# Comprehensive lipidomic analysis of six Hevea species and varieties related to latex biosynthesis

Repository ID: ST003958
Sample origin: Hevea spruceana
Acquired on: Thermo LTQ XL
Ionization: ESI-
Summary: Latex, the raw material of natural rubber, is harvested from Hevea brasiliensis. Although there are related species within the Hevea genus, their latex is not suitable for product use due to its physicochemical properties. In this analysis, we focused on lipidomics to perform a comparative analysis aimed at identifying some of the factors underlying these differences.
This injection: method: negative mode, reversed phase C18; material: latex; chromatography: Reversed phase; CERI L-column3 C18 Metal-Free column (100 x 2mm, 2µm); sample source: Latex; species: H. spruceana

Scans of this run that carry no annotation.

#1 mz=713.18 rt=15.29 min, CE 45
dominant (over 50%):
713.18
intermediate (10 to 50%):
118.00,170.84,181.84,209.90,298.33,323.62,405.86,669.19

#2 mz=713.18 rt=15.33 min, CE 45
dominant (over 50%):
713.18
intermediate (10 to 50%):
145.66,146.56,189.10,214.71,315.02,318.86,355.09,426.34,459.55,579.60,582.80,669.20

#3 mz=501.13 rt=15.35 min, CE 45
dominant (over 50%):
501.13
intermediate (10 to 50%):
113.31,127.70,127.89,156.55,164.82,185.82,193.32,214.57,218.05,233.45,261.36,261.60,292.15

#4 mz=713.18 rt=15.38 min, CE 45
dominant (over 50%):
669.19,713.18
intermediate (10 to 50%):
100.27,114.22,142.25,156.23,206.57,215.68,260.37,261.96,266.26,287.35,435.07,676.56

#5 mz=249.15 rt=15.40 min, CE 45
dominant (over 50%):
122.54,122.57,136.99,144.57,186.42,203.93,214.46,235.49,243.88

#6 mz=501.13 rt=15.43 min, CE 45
dominant (over 50%):
501.14
intermediate (10 to 50%):
105.24,117.38,134.45,144.96,156.14,241.13,253.04,258.81,301.01,301.04,306.65,319.93,406.77

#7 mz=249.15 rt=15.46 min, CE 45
dominant (over 50%):
102.76,122.34,125.96,149.97,150.99,153.37,171.23,200.33,201.04,220.32,225.10

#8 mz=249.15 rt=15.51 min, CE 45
dominant (over 50%):
106.09,106.66,121.21,165.42,177.84,187.69,199.14,210.73,221.19,238.47

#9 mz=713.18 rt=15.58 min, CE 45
dominant (over 50%):
713.18
intermediate (10 to 50%):
122.56,127.94,130.46,140.25,152.25,224.26,249.41,253.53,313.48,390.20,413.26,445.06,570.37

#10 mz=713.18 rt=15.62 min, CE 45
dominant (over 50%):
713.18
intermediate (10 to 50%):
109.72,126.03,155.01,219.27,231.21,238.28,399.76,416.78,509.34,551.33,581.71,669.20,685.67

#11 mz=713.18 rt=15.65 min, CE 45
dominant (over 50%):
713.18
intermediate (10 to 50%):
120.71,124.88,147.94,178.79,204.68,572.08,595.25,648.50,669.19,670.16,693.99

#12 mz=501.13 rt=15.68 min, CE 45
dominant (over 50%):
501.13
intermediate (10 to 50%):
115.53,115.94,125.57,149.46,169.64,230.69,231.77,238.04,253.51,255.90,270.35,281.05,470.32

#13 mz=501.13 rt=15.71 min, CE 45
dominant (over 50%):
501.13
intermediate (10 to 50%):
119.94,154.97,155.00,253.86,273.35,289.64,314.69,324.98,453.59,455.18

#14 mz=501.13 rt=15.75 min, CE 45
dominant (over 50%):
501.13
intermediate (10 to 50%):
131.28,132.44,143.87,161.13,186.99,246.20,254.62,320.71,330.82,384.76,415.50,428.63

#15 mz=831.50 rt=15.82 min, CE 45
dominant (over 50%):
831.51
intermediate (10 to 50%):
101.84,105.20,105.35,134.52,146.49,162.20,198.28,212.86,222.57,228.92,282.47,554.29,786.93

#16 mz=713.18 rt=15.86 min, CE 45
dominant (over 50%):
713.18
intermediate (10 to 50%):
104.44,123.33,124.80,140.63,151.31,160.18,303.78,359.34,419.98,541.85,570.14,611.52,669.19

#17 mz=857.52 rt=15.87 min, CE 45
dominant (over 50%):
857.52
intermediate (10 to 50%):
101.93,106.94,118.05,139.15,153.90,221.23,253.06,363.35,483.20,551.20,653.86,684.71,833.43

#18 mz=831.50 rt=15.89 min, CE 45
dominant (over 50%):
126.00,201.47,257.72,272.45,295.63,389.54,624.33,633.34,831.49
intermediate (10 to 50%):
107.70,333.46

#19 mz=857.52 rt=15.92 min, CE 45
dominant (over 50%):
857.52
intermediate (10 to 50%):
102.83,112.93,118.39,120.12,123.60,128.77,154.34,161.82,279.23,281.70,301.59,627.80,825.05

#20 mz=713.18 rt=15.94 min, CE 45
dominant (over 50%):
713.18
intermediate (10 to 50%):
102.09,107.12,108.91,119.21,133.25,188.65,216.14,314.75,475.39,609.73,610.81,630.22,669.20

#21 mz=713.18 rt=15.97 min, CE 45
dominant (over 50%):
713.18
intermediate (10 to 50%):
121.97,135.62,137.71,151.16,172.12,294.83,336.45,379.67,430.58,482.79,483.48,588.52,669.18

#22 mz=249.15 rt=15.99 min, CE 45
dominant (over 50%):
249.15
intermediate (10 to 50%):
102.49,117.23,143.00,155.35,177.09,178.30,193.78,206.29,249.10

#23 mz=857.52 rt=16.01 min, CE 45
dominant (over 50%):
857.52
intermediate (10 to 50%):
107.62,112.51,117.36,133.02,134.77,156.81,196.54,241.12,242.19,253.97,669.54,723.01,802.14

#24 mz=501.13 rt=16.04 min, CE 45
dominant (over 50%):
501.13
intermediate (10 to 50%):
101.72,103.05,103.75,108.09,112.62,114.02,126.26,214.97,229.19,238.78,238.89,288.36,322.73

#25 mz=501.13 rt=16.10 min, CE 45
dominant (over 50%):
130.60,501.13
intermediate (10 to 50%):
104.63,106.50,120.64,128.09,134.13,197.02,210.78,225.63,235.08,261.57,420.46,436.32

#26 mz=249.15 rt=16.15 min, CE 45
dominant (over 50%):
104.74,142.17,151.61,188.47,210.20,249.15

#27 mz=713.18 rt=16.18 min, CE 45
dominant (over 50%):
713.18
intermediate (10 to 50%):
100.14,125.70,128.85,145.91,160.90,193.88,201.30,213.46,590.86,642.34,669.18

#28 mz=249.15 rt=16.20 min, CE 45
dominant (over 50%):
123.53,142.43,163.29,194.13,201.91

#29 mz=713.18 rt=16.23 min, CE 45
dominant (over 50%):
713.17
intermediate (10 to 50%):
115.57,123.93,124.89,149.02,215.32,251.46,410.66,460.29,533.58,663.06,669.20

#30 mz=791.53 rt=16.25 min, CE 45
dominant (over 50%):
106.96,334.78,780.71,789.21,791.53
intermediate (10 to 50%):
146.83,149.60,167.34,180.93,266.42,279.24,438.66,458.14,741.96

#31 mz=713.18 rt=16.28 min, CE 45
dominant (over 50%):
669.18,713.18
intermediate (10 to 50%):
118.97,127.57,131.88,132.95,134.60,163.43,207.93,219.20,357.54,465.84,496.02,585.73

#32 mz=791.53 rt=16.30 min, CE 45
dominant (over 50%):
789.21,791.54
intermediate (10 to 50%):
121.74,130.30,148.98,237.42,252.45,267.04,400.56,410.25,456.36,512.06,570.48,618.97

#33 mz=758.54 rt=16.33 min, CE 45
dominant (over 50%):
127.44,141.78,150.79,151.73,157.21,193.03,196.11,196.86,221.04,243.59,292.39,305.15,415.07,605.48

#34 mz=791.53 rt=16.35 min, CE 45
dominant (over 50%):
789.22,791.54
intermediate (10 to 50%):
124.59,128.02,143.34,149.28,184.58,241.15,281.49,409.18,425.86,454.08,506.62,608.58

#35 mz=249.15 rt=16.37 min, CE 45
dominant (over 50%):
249.15
intermediate (10 to 50%):
100.54,113.96,129.53,131.78,132.44,196.91,197.87,218.63

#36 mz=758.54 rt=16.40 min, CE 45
dominant (over 50%):
107.39,114.29,137.23,142.48,156.52,215.44,329.11,330.00,406.23,421.83,451.66,496.24,518.93,686.32

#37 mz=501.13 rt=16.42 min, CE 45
dominant (over 50%):
501.13
intermediate (10 to 50%):
109.57,114.28,129.13,129.92,152.39,154.88,241.28,244.20,244.22,272.24,342.03,390.97,485.75

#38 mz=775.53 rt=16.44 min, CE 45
dominant (over 50%):
100.87,106.89,110.10,115.60,148.47,152.15,191.12,268.69,306.25,308.70,330.39,366.76,428.70,719.61

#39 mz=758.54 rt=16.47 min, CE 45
dominant (over 50%):
100.66,101.21,115.79,125.83,131.07,214.51,220.09,258.75,302.19,692.26

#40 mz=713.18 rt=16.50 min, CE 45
dominant (over 50%):
713.18
intermediate (10 to 50%):
101.59,109.86,136.43,141.83,235.48,299.32,306.57,321.18,636.97,669.19,670.19,673.75,701.29

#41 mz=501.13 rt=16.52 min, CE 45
dominant (over 50%):
501.14
intermediate (10 to 50%):
102.05,105.48,148.29,173.72,200.27,247.32,283.03,473.55

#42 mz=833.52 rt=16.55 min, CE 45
dominant (over 50%):
833.52
intermediate (10 to 50%):
115.33,128.89,201.01,259.07,328.02,465.05,483.55,520.59,662.66,733.14,749.93,761.42,764.39

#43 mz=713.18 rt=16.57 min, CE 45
dominant (over 50%):
669.19,713.18
intermediate (10 to 50%):
115.31,118.27,173.99,189.19,210.92,230.95,255.13,256.26,258.45

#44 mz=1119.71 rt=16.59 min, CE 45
dominant (over 50%):
105.36,120.53,132.15,135.93,160.11,165.83,195.05,317.02,390.70,436.08,590.56,598.71,705.37,781.17

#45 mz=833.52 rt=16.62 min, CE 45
dominant (over 50%):
833.52
intermediate (10 to 50%):
255.23
minor (up to 10%):
106.36,106.40,128.93,141.69,144.29,279.23,309.05,358.27,369.36,534.64,620.38,638.24

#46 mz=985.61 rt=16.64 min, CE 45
dominant (over 50%):
107.96,124.24,158.75,179.52,258.22,284.41,315.09,335.99,348.16,609.96,732.09,739.53,944.62,961.17

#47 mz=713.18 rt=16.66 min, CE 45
dominant (over 50%):
713.18
intermediate (10 to 50%):
100.23,103.04,127.04,155.30,161.80,185.21,292.06,417.60,456.60,508.04,597.29,669.17,690.63

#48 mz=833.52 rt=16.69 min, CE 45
dominant (over 50%):
833.52
minor (up to 10%):
103.35,110.89,113.51,115.40,173.20,210.60,213.64,241.01,279.23,290.43,321.46,494.37,595.14

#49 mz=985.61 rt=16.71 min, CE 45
dominant (over 50%):
118.31,126.39,141.95,155.17,158.37,199.25,280.77,281.47,328.11,369.37,415.86,436.10,550.78,620.35

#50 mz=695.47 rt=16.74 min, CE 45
dominant (over 50%):
279.23,695.46
intermediate (10 to 50%):
100.47,136.47,144.29,222.84,238.91,316.15,333.45,415.23,419.65,457.09,487.50,568.21

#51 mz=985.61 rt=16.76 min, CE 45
dominant (over 50%):
112.61,123.82,142.98,148.25,158.17,158.49,187.66,189.05,218.46,230.49,276.61,411.86,574.26,896.41

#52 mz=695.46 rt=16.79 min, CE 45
dominant (over 50%):
279.23,695.46
intermediate (10 to 50%):
111.53,121.94,124.14,133.24,165.29,176.93,201.82,205.33,219.62,415.23,513.38,583.54

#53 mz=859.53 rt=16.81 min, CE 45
dominant (over 50%):
859.53
intermediate (10 to 50%):
108.28,118.60,120.29,122.10,149.05,166.49,168.10,183.73,190.66,208.84,211.09,312.68,626.99

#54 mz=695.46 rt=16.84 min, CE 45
dominant (over 50%):
279.23,695.46
intermediate (10 to 50%):
104.12,108.17,132.51,154.99,179.85,219.56,222.11,245.37,369.91,415.23,550.69,671.03

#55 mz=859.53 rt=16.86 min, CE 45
dominant (over 50%):
859.53
intermediate (10 to 50%):
105.71,113.56,129.93,137.13,147.57,160.39,172.94,194.27,274.86,373.57,520.99,536.03,716.48

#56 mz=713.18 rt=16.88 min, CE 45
dominant (over 50%):
713.18
intermediate (10 to 50%):
104.05,150.90,151.85,154.25,162.29,175.83,181.04,198.85,211.65,246.17,569.47,669.19,681.68

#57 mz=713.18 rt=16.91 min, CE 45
dominant (over 50%):
713.18
intermediate (10 to 50%):
119.08,154.64,159.63,182.45,248.76,378.89,379.63,380.10,434.11,479.93,501.40,557.93,657.37

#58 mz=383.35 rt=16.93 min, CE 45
dominant (over 50%):
383.35
intermediate (10 to 50%):
115.32,119.90,123.08,132.08,142.92,147.13,189.17,206.37,254.97,337.34
minor (up to 10%):
102.54,229.77

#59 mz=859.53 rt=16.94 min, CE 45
dominant (over 50%):
117.11,172.02,199.72,248.59,289.12,292.38,296.38,320.61,365.71,529.44,563.71,656.79,726.04,799.07

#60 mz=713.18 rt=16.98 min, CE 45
dominant (over 50%):
713.19
intermediate (10 to 50%):
103.46,116.39,131.18,138.86,140.31,166.80,187.84,294.53,336.58,496.95,533.82,669.19,670.19
